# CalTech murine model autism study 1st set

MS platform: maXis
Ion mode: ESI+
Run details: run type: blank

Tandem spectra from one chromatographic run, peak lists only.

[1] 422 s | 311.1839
123.0725 12
128.9831 12
153.9168 10
164.0277 14
167.9164 11
170.0476 16
182.0501 15
191.0347 13
191.1074 12
197.0442 12
207.8820 10
209.1153 90
212.8861 11
237.1136 50
238.9674 10
248.9858 12
255.1198 65
256.1288 13
277.9991 12
293.1796 20
309.1297 49
311.1811 100

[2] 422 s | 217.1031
98.9728 17
116.9868 5
131.0948 9
134.8794 5
140.0008 14
140.9877 6
146.9897 6
152.1395 7
158.0145 8
159.0031 5
166.9800 7
174.9529 12
174.9764 7
175.0692 12
176.1149 7
181.0143 8
192.9867 7
194.9808 7
205.0886 8
217.1041 100

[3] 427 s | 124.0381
81.0515 2
82.0210 2
99.9458 1
107.9491 1
109.0312 2
113.9604 3
115.9628 1
122.0252 2
124.0384 100

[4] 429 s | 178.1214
108.9604 7
119.0461 18
119.9855 6
120.0887 12
131.0002 7
131.0859 4
135.9227 6
136.9205 9
137.0438 9
137.9218 4
140.9964 11
147.9887 8
153.9403 7
154.9398 4
158.9953 11
178.1201 100

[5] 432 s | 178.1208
97.9900 5
98.9741 6
113.9841 10
119.0498 13
130.9839 5
133.9641 6
135.0642 7
140.9948 4
166.0702 10
169.9888 6
171.9979 8
178.1220 100

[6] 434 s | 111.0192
78.9969 41
79.0184 10
87.0026 75
88.0034 100
91.0104 23
96.0069 14
99.0146 99
100.0134 32
106.0136 39

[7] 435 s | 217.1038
135.9202 4
137.9634 6
141.0037 5
143.9596 5
176.0677 9
176.9386 7
180.1007 7
185.0738 9
193.9757 7
194.0737 9
198.1481 5
217.1028 100

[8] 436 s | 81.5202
77.1191 4
79.0173 100
79.5150 9

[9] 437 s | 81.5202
79.0165 100

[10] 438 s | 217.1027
99.0788 6
117.0697 9
131.9470 9
149.9385 8
151.9302 17
155.0590 9
158.0115 5
161.0917 10
169.9520 6
176.9706 11
183.2253 8
183.9978 11
185.0508 13
185.0688 8
191.9683 9
193.9958 6
194.9611 11
194.9825 11
199.1576 9
201.0910 5
202.0834 6
217.1053 100

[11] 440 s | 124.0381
84.9577 2
99.9454 4
113.9646 4
115.9388 2
124.0382 100

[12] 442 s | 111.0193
77.9977 82
79.9956 18
82.9938 19
83.0132 11
83.9966 15
87.0037 100
88.0039 25
96.0111 26
97.0084 34
99.0151 69
99.9466 14
100.0131 21
106.0150 20
109.0184 32

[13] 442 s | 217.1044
98.9765 22
105.0324 12
131.0279 8
132.9599 8
134.9581 7
139.9736 6
140.0006 12
143.9557 13
149.9609 7
151.9416 13
151.9626 13
152.9709 15
156.9836 17
170.0847 13
174.9894 11
176.9740 11
194.9803 8
198.1115 8
204.0259 11
213.0511 15
214.0178 13
217.1039 100

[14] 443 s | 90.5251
77.9986 23
79.0160 30
82.9953 17
83.9937 11
87.0033 79
88.0040 100

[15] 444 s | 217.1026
110.8923 9
116.9610 5
128.9842 8
134.8866 6
134.9250 7
134.9932 9
135.0753 6
135.9275 7
135.9590 6
139.9976 9
140.9987 16
153.9425 7
156.9814 6
158.0064 9
159.0034 9
161.0166 7
170.9783 5
182.9929 7
192.9752 11
193.0383 6
193.9748 6
217.1028 100

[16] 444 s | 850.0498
101.1051 10
104.0517 11
173.0888 12
369.2283 15
394.1956 12
436.0808 10
522.9878 13
543.9579 16
563.8198 11
578.7370 11
584.7958 17
586.4614 12
619.9580 11
635.9698 11
675.9835 16
785.1537 14
794.7487 16
807.9949 100
809.0057 45
810.0237 11
831.1933 10
850.0474 42

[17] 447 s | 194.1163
95.0510 48
99.9837 36
120.9793 64
121.0228 45
133.0829 43
134.9539 46
135.0131 37
135.0416 100
149.0575 54
152.9292 54
159.0179 45
166.0068 37
167.0672 86
171.9840 34
175.1544 59
177.1181 57
184.0096 54

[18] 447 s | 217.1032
74.9298 8
80.9483 10
97.9890 10
98.9750 10
114.9537 6
131.0551 7
134.9575 6
135.9248 7
139.9998 30
144.9505 6
158.0144 7
162.8972 6
163.0050 16
169.9528 7
173.9578 9
174.0875 7
174.9526 14
176.0221 7
177.0073 7
187.0807 11
195.0172 8
217.1045 100

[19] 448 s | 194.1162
97.9885 7
98.9702 4
119.0332 13
131.0015 5
132.9788 6
135.0409 29
135.1174 5
136.0434 4
141.9514 4
146.9973 6
149.0100 6
155.0343 6
155.9882 7
157.9686 5
165.0300 8
167.0706 12
170.9639 7
171.9300 4
174.0121 8
177.9537 10
178.0328 6
194.1144 100

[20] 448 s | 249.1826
110.9763 11
123.0430 17
127.0333 10
130.9970 13
134.0996 13
161.1358 16
166.1185 10
201.9344 11
203.1068 10
205.0372 10
207.9471 13
216.0860 18
226.9509 10
239.0867 10
249.1802 100

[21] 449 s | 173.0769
90.9460 11
101.0443 12
131.9280 47
132.0031 21
133.0175 6
137.9639 12
140.9578 10
149.9401 37
149.9636 17
154.9641 14
155.1624 8
167.9517 5
173.0788 100

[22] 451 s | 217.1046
98.9722 7
140.0018 4
151.9402 16
151.9713 8
160.9877 6
174.9545 15
174.9937 7
175.0556 5
175.9819 5
178.9962 3
187.9844 6
190.1550 3
191.1920 5
193.0050 5
193.9912 8
194.9836 10
195.1174 10
203.0179 4
211.9801 10
217.1021 100

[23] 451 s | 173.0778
88.0133 17
90.9055 9
116.9256 7
121.0275 11
131.9275 47
132.0052 14
132.9554 7
134.0367 6
142.9487 10
149.0236 8
149.9372 7
150.0150 16
150.9270 6
154.9300 9
173.0761 100

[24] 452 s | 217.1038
113.9169 8
115.9595 7
132.9578 12
133.0503 9
134.9650 6
135.0056 6
135.9240 6
137.0966 8
139.9968 7
140.9963 6
147.9852 8
149.9618 7
158.0096 11
160.0454 8
165.0068 7
170.9490 8
175.9510 6
176.0257 9
193.0699 7
194.9592 7
212.9879 6
217.1030 100

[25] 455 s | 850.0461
75.9805 15
155.9656 8
212.9663 12
216.9652 11
232.9351 11
236.9572 9
335.2995 8
402.1067 13
411.9688 14
431.9488 10
435.2348 9
472.9502 12
482.8018 10
611.3661 10
655.9634 8
657.5659 9
661.2461 14
726.3770 10
800.8448 10
807.9966 100
809.0087 35
850.0466 41

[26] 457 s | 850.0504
86.0940 9
188.9191 9
226.9966 11
244.0084 11
276.9392 9
278.9624 9
282.1553 9
287.1737 15
331.9463 9
361.7710 9
570.1870 8
584.9723 12
597.6776 15
692.8932 10
705.4064 9
745.9894 12
759.9864 9
783.4224 8
808.0003 100
809.0239 10
837.4641 9
850.0424 47

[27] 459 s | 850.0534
185.1566 9
189.0068 11
226.9757 10
232.0793 10
272.8505 11
353.2176 10
359.9037 9
404.0881 9
430.9550 9
448.9521 9
489.9518 12
547.8494 9
566.8906 12
584.2178 9
675.9667 13
743.0589 10
768.5609 9
806.9134 10
807.8590 9
808.0034 100
808.9940 18
850.0538 52

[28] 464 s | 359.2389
117.0667 6
140.0665 6
161.0114 4
161.0954 5
182.9249 6
190.9185 5
200.9579 5
226.0466 5
229.9608 6
239.0814 5
239.1062 6
269.1928 4
279.2327 4
286.9874 5
291.8730 6
292.9877 6
316.9699 5
339.1068 7
340.2441 5
341.2473 11
357.2501 5
359.2404 100

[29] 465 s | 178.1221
113.9604 6
115.0049 11
119.0462 7
131.0850 8
136.8842 6
136.9259 9
136.9543 9
153.9339 7
161.0452 11
178.1203 100

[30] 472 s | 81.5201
76.5157 15
79.0168 100

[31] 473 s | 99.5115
77.9970 29
79.0006 69
80.9725 34
83.9972 48
87.0037 36
88.0029 51
88.9916 39
90.9511 38
96.0072 40
97.0085 100
98.0045 43

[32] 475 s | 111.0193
77.9983 81
78.9989 58
79.0167 49
80.0093 16
82.9936 20
83.9971 16
87.0026 85
88.0060 49
96.0046 15
97.0106 100
97.9982 30
98.0169 14
99.0132 74
100.0116 52
106.0081 16
107.8839 6
108.0120 18
108.9610 15
109.0182 38
111.0194 22

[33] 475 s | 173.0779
98.9753 10
125.9604 14
128.9664 7
131.9255 8
131.9997 18
133.9250 5
148.9408 9
154.9750 9
155.9756 10
167.9710 5
173.0790 100

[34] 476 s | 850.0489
135.0015 9
210.9711 12
237.1177 10
239.7411 13
349.0260 9
431.4745 13
520.7349 14
522.7001 10
543.9623 15
583.9714 17
594.3759 16
602.9919 9
618.8563 9
625.9786 12
675.9744 11
710.7823 13
770.2856 11
803.5973 11
807.9952 100
809.0222 25
810.1777 14
850.0493 52

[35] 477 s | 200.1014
98.9758 50
116.9840 14
138.0674 12
156.0802 12
158.9848 13
159.0741 41
163.9776 17
165.0854 42
168.0584 12
168.0816 77
169.9360 14
175.9867 30
176.0189 12
177.0064 34
177.0861 24
180.0875 22
186.0936 100
189.0888 17
195.1024 11
197.8484 16
198.0453 15
198.1012 27

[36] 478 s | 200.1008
98.9705 49
116.9806 52
121.1042 16
132.9610 21
135.9706 21
138.0674 45
140.0005 16
148.0617 22
156.0799 100
157.9537 20
157.9769 76
158.0110 27
159.0743 86
159.9652 16
168.0848 38
177.0059 37
177.0862 87
177.9830 19
182.9611 25
186.0907 48
193.9935 23
195.0164 51

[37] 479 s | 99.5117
77.9974 26
87.0051 100
97.0106 58

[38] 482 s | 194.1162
97.1016 11
107.0521 8
123.0464 8
125.9630 5
135.0403 33
135.9060 5
136.0469 5
139.0348 6
149.0091 8
151.9398 11
152.9358 11
153.9469 8
170.9507 7
194.1151 100

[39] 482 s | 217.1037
98.9739 14
133.9290 7
134.9574 5
135.9261 4
140.0021 13
151.9397 3
153.9351 3
155.9732 11
161.9634 8
173.9676 8
174.1306 5
174.9553 4
175.0974 5
175.9786 9
176.9435 7
176.9672 11
192.9785 11
193.9251 5
198.0509 6
198.9153 6
217.1019 100

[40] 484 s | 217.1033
98.9862 8
115.0548 8
133.9287 10
134.9432 8
135.9264 9
139.9970 6
151.9388 15
151.9808 7
173.9923 15
174.9256 7
174.9488 9
177.0063 6
177.0713 4
180.9943 12
183.0108 6
186.0152 8
192.9638 10
193.0220 5
194.0002 11
214.0229 8
217.1023 100

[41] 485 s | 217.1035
129.0354 5
133.9295 25
135.9203 5
135.9514 4
150.0194 5
151.9360 5
153.9326 4
158.0076 5
158.9812 6
171.9933 8
174.9147 4
174.9617 10
175.9643 5
176.9922 5
183.1023 8
185.0454 2
193.1584 6
193.9901 3
194.9816 5
210.8837 4
217.1043 100

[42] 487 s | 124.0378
78.0362 2
80.0481 3
91.0284 2
113.9637 2
122.0202 2
124.0378 100

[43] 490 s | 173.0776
84.9573 6
100.9379 8
104.0088 6
105.9802 8
113.9402 8
122.0155 7
126.9705 10
130.0849 16
131.0010 7
131.9304 15
132.9568 5
137.0112 8
152.0557 9
153.9587 12
155.9666 8
167.9740 6
173.0798 100

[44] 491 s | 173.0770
90.9477 8
102.9885 5
108.9101 8
131.0262 7
131.9287 21
132.0064 20
132.9596 16
133.9322 3
140.9930 6
149.9360 6
149.9551 8
150.0126 16
154.9322 6
155.9742 8
173.0767 100

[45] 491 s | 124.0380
113.9620 6
124.0386 100

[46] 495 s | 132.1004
82.9810 10
86.0939 76
88.0002 10
88.0243 10
98.9785 7
112.9679 6
113.9629 13
121.9648 5
132.1001 100

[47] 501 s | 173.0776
113.9809 15
119.0825 9
125.9648 10
126.9651 11
131.9294 24
132.0020 10
133.9299 17
141.0741 13
149.9394 6
149.9759 13
157.0778 8
167.9709 8
173.0765 100

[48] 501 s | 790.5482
95.0841 6
125.0918 9
165.1690 7
184.0730 31
185.0701 9
254.8529 7
264.2684 7
295.9601 7
339.2906 6
352.2802 15
353.2851 7
367.1907 10
603.5355 28
604.5303 7
605.5513 100
606.5554 46
649.5200 66
650.5203 32
651.4866 7
788.5361 7
788.6512 17
790.5471 73

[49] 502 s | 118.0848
76.9323 10
92.0225 9
98.9656 7
118.0858 100

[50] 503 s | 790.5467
95.0843 9
123.1190 13
133.1013 9
141.0659 7
184.0717 57
341.3085 8
508.2966 7
515.9185 7
540.8534 7
603.5296 39
605.5507 100
606.5554 53
607.5538 7
649.5162 72
650.5193 32
651.5269 9
668.6729 7
786.5925 13
787.5677 14
787.6273 7
788.6029 18
790.5548 55

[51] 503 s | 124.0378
99.9484 2
106.0177 2
109.9469 2
113.9604 3
115.9633 3
116.9708 3
118.0299 2
124.0373 100

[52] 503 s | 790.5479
121.1047 7
124.9983 6
126.0559 6
143.0879 8
184.0743 57
185.1305 7
327.9790 6
339.2887 15
379.0665 6
401.9547 6
603.5255 11
605.5481 100
606.5487 48
607.5552 14
646.6259 6
649.5195 65
650.5159 24
651.5098 6
743.7853 6
787.6120 8
788.6189 10
790.5466 52

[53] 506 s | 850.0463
175.1505 17
214.9377 14
220.9473 15
239.2335 12
333.8622 15
380.8412 11
400.2299 11
425.4037 11
452.2050 14
493.4947 11
535.2194 12
542.5242 12
543.9614 15
563.9533 12
608.3962 11
675.9797 12
747.7579 15
788.4348 14
808.0040 100
808.9907 29
809.0411 12
850.0350 39

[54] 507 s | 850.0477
107.0331 9
109.0326 10
211.2037 11
227.9226 10
244.0925 11
287.0043 9
340.2836 9
406.0243 11
411.9381 13
471.9637 9
502.3165 10
507.8133 13
578.5175 10
587.6254 10
602.1810 12
635.9927 11
651.5288 19
766.0658 10
778.6528 10
808.0018 100
817.7851 11
847.5133 9

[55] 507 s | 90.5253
77.9986 13
79.0076 13
87.0041 75
88.0029 100
88.0232 16

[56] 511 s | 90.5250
79.0015 12
79.0173 25
87.0034 100
88.0042 10
88.0226 13

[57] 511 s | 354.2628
137.0940 20
140.8917 16
154.1245 25
160.9920 15
164.1098 18
165.0835 16
182.1169 27
184.0701 53
200.1254 45
224.1257 39
225.1860 15
242.1370 25
242.9947 16
247.2407 16
264.2628 14
294.1811 14
294.8724 15
308.0468 15
312.2508 58
321.1524 14
343.7836 27
354.2651 100

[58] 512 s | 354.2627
182.1158 34
183.0990 10
184.0162 10
184.0716 18
200.1271 31
201.9660 11
242.1391 16
243.1393 10
264.2704 27
298.0377 10
307.0765 10
308.9736 11
312.2446 20
318.8189 10
331.1953 11
331.2995 16
343.2939 18
343.7683 12
344.6531 11
348.7454 10
352.1763 12
354.2647 100

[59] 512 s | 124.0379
80.0487 5
99.9458 2
107.0575 2
113.9634 4
116.9679 2
122.0271 2
124.0375 100

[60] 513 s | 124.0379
78.0330 2
81.0505 2
91.0288 2
99.9431 1
113.9637 9
115.9608 5
124.0379 100
